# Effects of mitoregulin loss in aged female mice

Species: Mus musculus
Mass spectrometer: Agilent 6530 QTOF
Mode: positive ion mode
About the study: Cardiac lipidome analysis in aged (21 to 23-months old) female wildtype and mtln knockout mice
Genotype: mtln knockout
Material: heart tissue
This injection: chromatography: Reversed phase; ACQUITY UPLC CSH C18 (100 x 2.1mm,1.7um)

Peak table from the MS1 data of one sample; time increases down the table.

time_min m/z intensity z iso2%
7.51 222.112 2.7e3 - -
7.51 763.555 1.8e3 - -
7.52 118.086 1.1e4 - -
7.52 788.533 6.3e3 - -
7.52 1264.894 4.0e3 1 -
7.52 151.096 3.4e3 - -
7.52 658.531 3.1e3 - -
7.52 316.321 2.8e3 - -
7.52 1278.906 2.5e3 - -
7.52 886.632 1.7e3 1 51
7.53 736.569 3.5e3 - -
7.53 672.545 3.4e3 1 -
7.54 711.567 9.7e3 1 -
7.54 872.557 8.1e3 1 -
7.54 1624.138 2.7e3 1 -
7.54 1616.155 2.7e3 1 -
7.55 1600.132 1.5e4 1 -
7.55 1628.192 1.4e4 1 -
7.55 1690.173 1.1e4 1 66
7.55 954.606 1.1e4 1 -
7.55 1606.172 1.0e4 1 -
7.55 1576.156 9.6e3 1 75
7.55 800.565 8.6e3 - -
7.55 1640.169 8.2e3 1 70
7.55 1638.172 5.2e3 1 -
7.55 935.721 4.8e3 - -
7.55 1626.166 4.5e3 - -
7.55 1619.172 3.6e3 - -
7.57 845.595 8.0e3 2 -
7.57 1262.391 4.2e3 2 -
7.57 1679.185 4.0e3 2 -
7.58 1644.190 9.7e3 1 59
7.59 837.268 2.3e4 - -
7.60 838.065 1.7e4 - -
7.60 149.142 5.6e3 - -
7.60 149.030 5.2e3 - -
7.60 149.256 4.2e3 - -
7.65 745.593 1.9e4 1 -
7.65 1694.204 7.2e3 1 67
7.66 754.546 1.7e4 1 -
7.66 1626.152 9.6e3 1 -
7.67 1465.167 5.3e3 1 49
7.67 1458.088 4.2e3 1 -
7.67 1629.672 3.2e3 1 -
7.67 632.524 2.7e3 - -
7.67 1631.175 2.0e3 - -
7.68 1590.142 5.8e3 1 -
7.68 848.621 3.5e3 1 -
7.68 873.563 2.9e3 - -
7.68 979.610 2.5e3 - -
7.68 1607.143 2.4e3 - -
7.68 1212.372 1.9e3 2 -
7.70 1484.104 1.2e4 1 47
7.70 753.588 9.1e3 - -
7.70 796.080 2.7e3 - -
7.70 1643.176 2.7e3 - -
7.71 756.553 2.2e4 - -
7.71 840.600 5.4e3 1 -
7.71 1592.659 1.8e3 - -
7.71 1490.115 1.6e3 - -
7.72 718.575 5.2e3 1 -
7.72 1225.880 2.4e3 - -
7.72 1175.865 2.0e3 2 -
7.73 1510.119 1.3e4 1 52
7.73 1616.157 5.7e3 1 66
7.73 1491.173 5.5e3 1 47
7.73 1516.127 4.3e3 - -
7.73 239.148 3.9e3 - -
7.73 809.087 3.8e3 - -
7.73 964.650 2.9e3 1 -
7.73 1508.108 2.6e3 1 -
7.73 224.128 2.4e3 - -
7.73 647.460 2.3e3 - -
7.73 300.202 2.1e3 - -
7.74 118.122 1.6e4 - -
7.74 130.159 1.4e4 - -
7.74 1566.156 4.5e3 - -
7.74 239.150 3.9e3 - -
7.74 1622.174 1.8e3 - -
7.74 283.177 1.7e3 - -
7.74 1605.670 1.7e3 - -
7.75 822.602 2.1e4 1 18
7.75 1542.140 1.2e4 1 -
7.75 1517.178 1.1e4 1 52
7.75 766.570 8.5e3 1 -
7.75 1536.133 8.1e3 1 49
7.75 706.574 5.4e3 1 -
7.75 1534.123 5.0e3 1 -
7.75 195.122 4.5e3 - -
7.75 847.686 4.2e3 - -
7.75 1151.365 3.4e3 2 -
7.75 709.502 2.9e3 2 -
7.75 703.561 2.5e3 - -
7.75 1533.133 2.4e3 - -
7.75 1188.370 2.4e3 2 -
7.75 134.118 2.3e3 - -
7.75 1138.859 2.2e3 - -
7.75 1529.136 2.1e3 1 -
7.77 798.587 1.3e4 1 29
7.77 780.588 1.0e4 1 -
7.77 1460.103 8.7e3 1 47
7.77 772.079 7.7e3 - -
7.77 118.087 3.6e3 - -
7.77 1531.654 2.2e3 2 -
7.77 1162.359 2.0e3 2 -
7.77 1583.152 1.9e3 - -
7.78 753.573 1.4e4 - -
7.78 765.571 7.3e3 - -
7.78 730.549 5.9e3 - -
7.78 534.392 1.8e3 - -
7.79 1544.151 1.3e4 1 -
7.79 1575.139 8.1e3 1 21
7.80 1644.190 2.2e4 1 -
7.80 1626.144 2.1e4 1 -
7.80 682.540 1.4e4 1 13
7.80 1574.161 1.4e4 - -
7.80 1526.120 8.2e3 1 52
7.80 1493.078 4.2e3 - -
7.80 930.605 1.8e3 - -
7.80 1563.145 1.8e3 1 -
7.83 115.826 1.7e3 - -
7.83 115.929 1.7e3 - -
7.84 813.256 4.5e3 - -
7.84 651.534 2.3e3 - -
7.84 895.677 1.8e3 - -
7.85 1606.136 1.9e4 - -
7.85 117.463 5.3e3 - -
7.85 119.118 5.1e3 - -
7.85 117.566 4.3e3 - -
7.85 119.427 3.1e3 - -
7.85 120.989 2.6e3 - -
7.85 119.530 2.4e3 - -
7.85 121.300 1.9e3 - -
7.86 794.910 2.2e4 - -
7.86 117.256 7.8e3 - -
7.86 117.359 7.2e3 - -
7.86 119.220 4.8e3 - -
7.86 119.013 4.6e3 - -
7.86 119.324 4.1e3 - -
7.86 209.252 3.7e3 - -
7.86 117.051 3.4e3 - -
7.86 209.510 2.9e3 - -
7.86 208.994 2.9e3 - -
7.86 117.669 2.6e3 - -
7.86 121.092 2.5e3 - -
7.86 209.124 2.5e3 - -
7.86 118.910 2.5e3 - -
7.86 209.379 2.4e3 - -
7.86 120.885 2.2e3 - -
7.86 121.196 2.2e3 - -
7.86 211.705 2.0e3 - -
7.86 211.447 1.7e3 - -
7.87 1518.087 4.1e3 1 -
7.88 849.464 2.4e3 - -
7.90 726.543 2.4e4 1 13
7.91 538.519 1.4e4 1 7
7.91 879.658 9.5e3 1 20
7.91 893.674 8.8e3 1 -
7.91 1672.217 8.5e3 1 48
7.91 779.607 7.8e3 - -
7.91 846.636 7.2e3 1 -
7.91 1610.123 6.5e3 - -
7.91 520.508 3.2e3 1 -
7.91 1659.207 2.6e3 - -
7.91 1641.159 2.5e3 - -
7.91 911.719 2.1e3 - -
7.92 1070.641 1.0e4 1 45
7.92 1607.104 9.7e3 1 -
7.92 816.564 4.5e3 - -
7.92 1084.655 4.5e3 1 51
7.92 1569.119 3.1e3 - -
7.92 703.572 2.3e3 - -
7.92 574.919 1.8e3 2 -
7.93 692.522 1.1e4 1 12
7.93 1625.166 6.7e3 - -
7.93 1542.090 4.6e3 1 -
7.93 702.550 2.8e3 - -
7.93 1651.157 2.6e3 1 -
7.93 831.569 2.3e3 - -
7.93 799.578 2.1e3 1 -
7.93 817.582 1.9e3 - -
7.94 1624.195 1.5e4 - -
7.94 858.597 9.0e3 1 -
7.94 1612.141 4.3e3 - -
7.94 830.555 3.9e3 - -
7.94 1655.204 2.5e3 - -
7.94 1206.799 2.5e3 - -
7.96 756.585 4.0e3 - -
7.96 605.551 3.2e3 1 -
7.96 938.611 2.6e3 1 -
7.97 1547.179 9.4e3 1 -
7.98 1605.191 1.8e4 1 -
7.98 788.959 1.7e4 - -
7.98 1600.157 1.0e4 1 -
7.98 780.578 6.1e3 - -
7.98 1536.139 4.1e3 - -
7.98 728.576 4.1e3 1 21
7.98 810.089 2.8e3 - -
7.99 791.591 8.4e3 - -
7.99 840.599 8.3e3 1 -
7.99 781.568 3.5e3 - -
7.99 1592.151 3.2e3 1 -
7.99 582.509 2.8e3 1 -
7.99 1510.089 2.5e3 1 -
7.99 826.583 2.3e3 - -
8.00 797.598 1.1e4 2 -
8.00 1594.172 8.5e3 1 -
8.00 856.583 6.3e3 - -
8.00 844.621 5.7e3 1 -
8.00 1504.132 5.5e3 1 45
8.00 887.720 4.4e3 1 22
8.00 1642.168 2.9e3 1 -
8.00 873.701 2.8e3 - -
8.00 1597.656 2.2e3 1 87
8.00 1190.389 2.0e3 2 -
8.00 1201.380 1.8e3 2 -
8.00 1656.199 1.7e3 1 -
8.02 1658.199 2.9e3 - -
8.02 876.575 2.4e3 1 -
8.02 828.571 2.1e3 1 -
8.03 1634.205 1.6e4 1 61
8.03 740.531 3.3e3 1 -
8.03 1638.180 2.1e3 - -
8.03 1660.204 1.9e3 1 -
8.04 1577.133 7.8e3 - -
8.04 871.606 6.4e3 1 24
8.04 1640.155 2.9e3 - -
8.04 517.887 1.8e3 - -
8.05 564.535 5.5e3 1 -
8.05 708.555 1.7e3 1 -
8.06 738.543 1.2e4 1 27
8.06 1486.095 5.9e3 1 44
8.06 753.590 4.6e3 - -
8.07 1616.158 1.4e4 1 57
8.07 658.540 8.6e3 1 -
8.07 759.585 6.8e3 - -
8.07 1582.134 4.2e3 - -
8.07 698.593 4.1e3 1 -
8.07 1587.141 3.6e3 - -
8.07 1529.131 3.4e3 1 -
8.07 874.634 3.2e3 1 -
8.07 1567.127 2.1e3 - -
8.07 627.535 1.9e3 1 -
8.07 242.284 1.8e3 - -
8.09 1558.089 1.6e4 1 -
8.09 830.570 4.9e3 - -
8.09 1532.128 2.0e3 1 95
8.09 691.488 1.9e3 - -
8.10 855.658 1.2e4 - -
8.10 869.674 9.9e3 - -
8.10 608.525 9.3e3 1 12
8.11 758.582 1.5e4 - -
8.11 1513.129 5.9e3 1 -
8.11 1574.125 4.2e3 1 -
8.11 1516.132 3.0e3 1 -
8.11 632.526 2.2e3 1 -
8.11 799.600 1.8e3 - -
8.11 1518.105 1.7e3 - -
8.12 797.617 2.0e4 - -
8.12 1023.635 1.8e4 1 51
8.12 684.556 1.5e4 1 15
8.12 1542.121 3.4e3 1 -
8.12 754.599 2.4e3 1 -
8.12 624.420 1.8e3 2 -
8.13 831.576 2.9e3 - -
8.15 816.565 7.2e3 1 -
8.15 842.608 5.5e3 1 -
8.15 186.058 3.3e3 - -
8.15 828.557 3.0e3 - -
8.15 391.286 2.5e3 1 -
8.16 1605.160 9.2e3 - -
8.16 1630.174 4.1e3 1 51
8.16 884.613 3.4e3 1 -
8.16 1626.149 2.9e3 1 -
8.16 151.096 2.9e3 - -
8.17 1512.110 5.9e3 - -
8.17 874.582 3.9e3 1 33
8.17 1672.215 3.6e3 1 61
8.17 559.517 2.3e3 - -
8.17 1646.194 1.9e3 1 -
8.17 610.625 1.9e3 1 -
8.17 1670.201 1.8e3 1 -
8.17 1597.164 1.7e3 - -
8.17 1531.170 1.7e3 1 -
8.18 1582.163 4.8e3 - -
8.18 1648.212 3.7e3 1 -
8.18 540.538 3.2e3 1 -
8.18 1610.158 3.1e3 - -
8.19 1544.105 9.0e3 1 54
8.19 1430.999 7.7e3 1 44
8.19 1499.061 2.6e3 1 42
8.19 1454.994 1.8e3 1 -
8.20 1612.163 1.3e4 1 50
8.20 1429.018 6.0e3 1 -
8.20 1569.116 2.7e3 1 108
8.20 714.540 2.7e3 1 -
8.20 1087.736 2.6e3 1 39
8.20 1489.120 2.2e3 - -
8.22 759.560 3.7e3 - -
8.22 1591.152 1.8e3 - -
8.22 951.736 1.7e3 - -
8.23 1520.110 2.2e4 1 52
8.23 1407.001 1.4e4 1 46
8.23 1221.961 9.6e3 1 37
8.23 1588.162 7.9e3 1 -
8.23 1425.002 6.6e3 1 -
8.23 1550.138 3.2e3 1 -
8.23 1497.106 2.0e3 - -
8.23 1496.127 1.8e3 - -
8.23 1351.897 1.7e3 - -
8.24 682.695 1.9e4 - -
8.24 682.803 7.4e3 - -
8.24 1529.112 2.4e3 1 -
8.25 766.797 2.4e4 - -
8.25 1370.955 1.3e4 1 46
8.25 1427.016 1.2e4 1 -
8.25 1398.987 1.2e4 1 46
8.25 766.924 8.8e3 - -
8.25 1363.854 8.6e3 1 51
8.25 797.608 8.0e3 - -
8.25 707.493 6.2e3 - -
8.25 1237.814 3.7e3 1 32
8.25 829.677 3.6e3 1 -
8.25 877.677 3.2e3 1 32
8.25 950.735 2.6e3 - -
8.26 1580.138 2.7e3 - -
8.26 1465.020 2.3e3 1 50
8.26 1558.130 2.3e3 1 -
8.26 1384.964 2.2e3 1 61
8.28 782.571 2.3e4 1 -
8.28 1582.123 7.3e3 1 55
8.28 1469.014 3.6e3 1 53
8.28 1600.159 2.5e3 - -
8.29 1460.986 5.2e3 1 52
8.29 1574.098 3.6e3 - -
8.31 1301.940 5.1e3 1 40
8.31 848.507 4.7e3 1 -
8.31 716.513 3.8e3 2 -
8.32 762.570 1.9e4 1 -
8.32 723.526 4.1e3 - -
8.34 550.629 9.5e3 1 10
8.34 846.607 5.8e3 1 -
8.34 531.902 5.6e3 2 -
8.34 1062.791 3.7e3 1 29
8.34 694.496 2.2e3 1 -
8.34 390.311 1.8e3 - -
8.35 701.409 2.0e4 1 20
8.35 828.561 4.9e3 1 -
8.35 698.592 2.6e3 1 -
8.35 872.610 2.2e3 - -
8.36 639.496 2.7e3 1 -
8.37 999.635 3.0e3 1 60
8.37 785.583 2.7e3 - -
8.38 676.529 3.7e3 1 -
8.38 829.562 2.8e3 - -
8.39 856.584 8.6e3 1 -
8.41 832.587 8.6e3 - -
8.41 1325.934 3.1e3 1 47
8.42 822.630 2.3e4 1 -
8.42 844.618 2.3e3 1 -
8.42 749.584 1.9e3 - -
8.43 816.554 2.1e4 1 -
8.43 679.470 1.0e4 - -
8.43 830.641 7.3e3 - -
8.43 831.659 4.4e3 - -
8.43 1588.132 3.5e3 1 -
8.43 756.564 2.0e3 - -
8.43 895.685 1.9e3 1 -
8.43 1611.123 1.8e3 - -
8.44 732.575 3.5e3 1 -
8.44 881.675 2.5e3 - -
8.44 842.628 2.1e3 - -
8.45 860.614 2.1e4 1 -
8.45 876.593 2.5e3 - -
8.47 884.614 1.3e4 1 21
8.47 804.613 6.9e3 - -
8.47 724.525 3.6e3 1 18
8.47 1546.122 2.8e3 - -
8.47 1590.149 2.4e3 1 -
8.47 900.587 1.7e3 1 49
8.47 1586.128 1.7e3 - -
8.48 888.648 1.1e4 1 23
8.48 689.512 4.6e3 1 -
8.48 1548.126 2.0e3 1 -
8.49 775.563 8.8e3 - -
8.49 853.673 2.5e3 - -
8.50 1504.111 2.8e3 1 58
8.51 684.556 2.4e4 1 15
8.51 787.623 1.4e4 - -
8.51 1007.638 3.9e3 1 70
8.51 1530.133 3.3e3 1 55
8.51 1597.219 2.1e3 - -
8.52 783.598 1.8e4 - -
8.52 865.649 1.2e4 1 -
8.52 1511.183 5.6e3 1 58
8.52 1514.156 4.7e3 1 -
8.52 1533.166 3.3e3 1 75
8.52 1536.155 2.5e3 - -
8.52 1554.171 2.4e3 1 -
8.52 1448.133 1.9e3 1 44
